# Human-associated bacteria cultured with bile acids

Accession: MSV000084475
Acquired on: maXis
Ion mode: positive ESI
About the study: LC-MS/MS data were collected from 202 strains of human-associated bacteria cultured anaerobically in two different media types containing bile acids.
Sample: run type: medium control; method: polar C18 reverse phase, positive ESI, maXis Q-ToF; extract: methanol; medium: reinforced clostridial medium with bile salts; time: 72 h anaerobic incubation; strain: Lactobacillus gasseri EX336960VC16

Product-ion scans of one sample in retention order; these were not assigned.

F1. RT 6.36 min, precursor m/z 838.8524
strong (>30%): 158.953 226.940
medium (5-30%): 107.951 194.920 200.938 210.049 232.903 250.173 294.929 299.146 301.905 311.964 336.920 340.921 362.917 364.859 404.929 430.910 431.921 440.886 445.178 458.862 488.901 539.169 630.795 692.848 708.882 798.994

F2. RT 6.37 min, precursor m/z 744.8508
strong (>30%): 200.936 336.923
medium (5-30%): 80.929 90.958 95.067 124.104 128.936 132.951 158.949 174.939 182.887 226.941 264.879 291.179 337.849 339.040 357.260 359.253 404.918 428.831 458.828 462.881 514.899 526.884 527.050 530.466 608.876 741.416

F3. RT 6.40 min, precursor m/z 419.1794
strong (>30%): 419.177
medium (5-30%): 107.069 123.024 158.952 184.878 193.088 201.152 207.095 233.128 236.918 285.107 286.869 298.119 321.139 349.938 371.233 416.294 417.295
weak (<5%): 120.949 146.960 203.029 280.953 301.083

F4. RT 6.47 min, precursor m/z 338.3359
strong (>30%): 81.050 83.066 93.051 95.067 97.046 97.083 100.058 107.067 109.083 111.063 111.099 114.075 121.084 135.101
medium (5-30%): 79.033 85.082 86.039 123.100 125.081 128.091 139.097 142.106 149.116 153.111 163.137 177.149 303.297 338.333

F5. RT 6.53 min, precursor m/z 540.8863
strong (>30%): 200.942
medium (5-30%): 107.067 132.971 133.962 158.948 184.875 195.083 201.949 203.049 226.865 256.259 265.927 268.927 281.161 283.255 295.151 303.018 311.288 320.854 355.191 384.002 473.043 484.167 503.153 503.240 537.263 538.345 539.315

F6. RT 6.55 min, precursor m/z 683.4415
strong (>30%): 683.434
medium (5-30%): 111.103 128.936 130.145 133.087 142.041 182.932 184.878 200.943 213.016 218.907 264.924 279.122 284.920 318.910 320.853 343.163 346.332 355.247 358.148 377.251 384.758 386.866 434.321 468.858 477.266 622.308 681.517

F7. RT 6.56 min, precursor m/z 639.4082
strong (>30%): 639.407
medium (5-30%): 125.081 158.063 158.950 174.943 181.069 193.035 200.941 226.943 238.908 243.932 255.970 294.857 297.898 298.974 301.130 303.137 307.218 322.965 392.968 416.305 437.186 437.289 445.004 462.883 479.205 553.298 595.083

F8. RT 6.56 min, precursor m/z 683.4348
strong (>30%): 683.438
medium (5-30%): 90.960 118.034 128.937 158.945 167.043 226.942 254.905 261.011 379.193 425.079 472.899 480.835 506.879 554.293 635.361 679.405 680.550 681.414
weak (<5%): 106.871 347.191 352.747 352.903 432.822 499.904 542.832 619.525 680.328

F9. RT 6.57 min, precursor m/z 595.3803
strong (>30%): 595.378
medium (5-30%): 90.958 138.048 155.094 162.928 184.885 185.881 187.878 190.906 192.906 200.939 216.926 233.104 252.865 255.109 311.276 312.207 312.309 320.855 328.749 454.860 456.256 529.006 532.276 593.329
weak (<5%): 128.938 137.043 213.038

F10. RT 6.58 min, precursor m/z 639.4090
strong (>30%): 639.412
medium (5-30%): 186.987 193.035 197.106 200.939 217.987 232.898 238.927 267.891 283.110 294.856 301.142 309.888 312.846 320.906 332.837 413.247 430.905 547.384 558.072 568.162 636.442 637.114
weak (<5%): 320.859 391.103 392.057 405.134 437.242

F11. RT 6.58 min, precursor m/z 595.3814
strong (>30%): 595.376
medium (5-30%): 175.024 184.875 188.975 198.117 200.942 213.037 252.867 253.867 261.099 304.843 308.900 320.853 324.952 325.080 333.979 352.908 390.846 425.133 456.234 578.294 592.425 593.444
weak (<5%): 243.102 279.102 310.919 360.891 538.347

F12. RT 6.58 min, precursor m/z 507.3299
strong (>30%): 507.326
medium (5-30%): 80.928 121.014 127.021 128.939 136.048 156.061 171.049 177.077 184.880 216.906 292.983 353.098 365.224 369.133 437.197 438.196 438.265 441.314

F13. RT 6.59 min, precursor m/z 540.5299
strong (>30%): 200.940
medium (5-30%): 226.940 257.257 285.257 311.285 312.292 336.915 427.315 473.286 537.332 538.034
weak (<5%): 90.958 201.938 242.879 249.882 252.863 256.253 283.258 290.866 297.810 310.928 315.185 346.237 372.088 413.337 476.330 494.261 537.298

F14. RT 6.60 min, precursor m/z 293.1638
strong (>30%): 90.957
medium (5-30%): 121.084 136.100 158.947 179.164 226.939 229.087
weak (<5%): 231.908

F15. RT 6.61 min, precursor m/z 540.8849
strong (>30%): 200.941 256.252
medium (5-30%): 102.074 128.933 138.938 201.944 226.868 226.945 250.878 274.271 283.252 294.855 311.282 395.211
weak (<5%): 88.058 130.144 131.051 134.985 178.079 184.884 202.952 216.909 252.864 312.143 479.225 483.276 525.347 539.301

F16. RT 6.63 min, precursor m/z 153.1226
strong (>30%): 96.061 153.124
medium (5-30%): 83.040 97.068 111.075 134.032
weak (<5%): 98.065

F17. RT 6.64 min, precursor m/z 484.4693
strong (>30%): 228.222 256.257 283.256 484.464
medium (5-30%): 88.058 99.027 102.074 170.141 200.187 201.194 229.018 229.223 255.225 256.226 257.262 273.178 274.263 284.257 311.288 312.292 437.262 482.279
weak (<5%): 121.010 202.204 247.236 312.320 313.286 317.187

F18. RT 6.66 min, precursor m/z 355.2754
strong (>30%): 90.957 109.083 355.274
medium (5-30%): 76.985 80.927 83.017 91.000 113.026 121.082 129.054 131.041 132.035 133.049 135.033 135.104 135.911 145.089 149.043 151.068 159.036 163.132 175.134 196.138 207.127 221.143 279.052 337.040 338.332

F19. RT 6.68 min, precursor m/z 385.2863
strong (>30%): 385.287
medium (5-30%): 117.014 134.055 162.983 184.877 198.083 272.200 299.077 315.187 338.200 362.753 383.261
weak (<5%): 345.162

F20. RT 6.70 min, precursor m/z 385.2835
strong (>30%): 385.283
medium (5-30%): 128.937 184.875 229.090 249.061 252.872 257.250 282.269 319.085 383.214 383.267

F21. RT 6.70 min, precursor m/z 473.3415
strong (>30%): 200.944 473.346
medium (5-30%): 90.957 140.048 147.097 165.003 178.965 198.858 201.061 202.976 204.067 210.047 212.220 259.048 268.952 289.074 344.207 345.277 345.794 355.203 371.222 375.246 431.253 470.482 471.278
weak (<5%): 130.942 240.998 261.085

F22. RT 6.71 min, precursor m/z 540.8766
strong (>30%): 200.940
medium (5-30%): 184.876 226.865 252.859 256.252 257.265 267.008 311.289
weak (<5%): 127.057 167.093 239.082 253.097 267.100 274.268 283.254 284.285 296.284 336.925 355.062 370.195

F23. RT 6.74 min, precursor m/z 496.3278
strong (>30%): 90.958 158.950 226.942
medium (5-30%): 159.948 184.869 493.249 496.334
weak (<5%): 83.039 182.887 212.227 216.929 222.098 226.868 267.111 280.051 284.268 335.260 383.813 422.240 453.247 463.320 494.470

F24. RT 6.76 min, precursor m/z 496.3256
strong (>30%): 158.951 226.942 496.325
medium (5-30%): 83.042 89.041 90.957 159.953 161.005 181.068 184.873 207.009 207.156 212.222 216.924 238.917 284.124 325.160 357.138 358.148 360.320 362.919 373.210 376.979 405.159 447.097 464.243 493.416 494.330

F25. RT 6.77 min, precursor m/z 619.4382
strong (>30%): 540.005 619.440
medium (5-30%): 125.969 138.012 177.076 252.871 267.929 274.919 290.920 309.950 311.287 329.958 345.228 353.952 354.994 371.962 374.954 393.161 393.981 395.969 413.979 415.970 477.997 541.010 558.021 571.435 605.197 617.366

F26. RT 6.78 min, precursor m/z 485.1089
strong (>30%): 224.057 437.258 485.109
medium (5-30%): 90.956 109.088 128.934 145.983 184.874 200.188 216.914 218.193 228.223 235.202 240.218 241.223 242.836 274.262 283.255 284.271 299.019 299.282 305.159 324.173 329.175 363.970 427.285 455.278 483.256

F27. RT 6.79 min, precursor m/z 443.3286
strong (>30%): 443.330
medium (5-30%): 80.029 175.019 184.876 184.961 246.022 261.118 337.147 385.299 389.305 404.343 441.259
weak (<5%): 149.028 158.947 221.100 228.224 285.091 346.982 384.246 395.396 397.292 440.348 441.307

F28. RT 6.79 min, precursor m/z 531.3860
strong (>30%): 531.383
medium (5-30%): 95.070 158.952 200.941 331.180
weak (<5%): 104.981 120.967 127.017 169.972 190.928 191.015 207.086 226.783 256.245 258.042 258.958 258.980 283.254 302.205 317.202 369.218 394.298 447.273 461.061 529.283 529.335 529.492

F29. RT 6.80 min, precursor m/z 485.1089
strong (>30%): 485.112
medium (5-30%): 80.926 124.071 158.948 173.066 185.206 212.996 228.221 240.222 240.257 255.222 283.244 284.256 284.809 285.806 288.940 298.174 311.294 432.194 437.257 449.229 456.267 482.410

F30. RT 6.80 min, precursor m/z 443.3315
strong (>30%): 443.330
medium (5-30%): 128.939 195.995 209.020 283.242 324.986 441.317
weak (<5%): 80.927 261.117 309.013 310.095 343.016 395.367 409.123
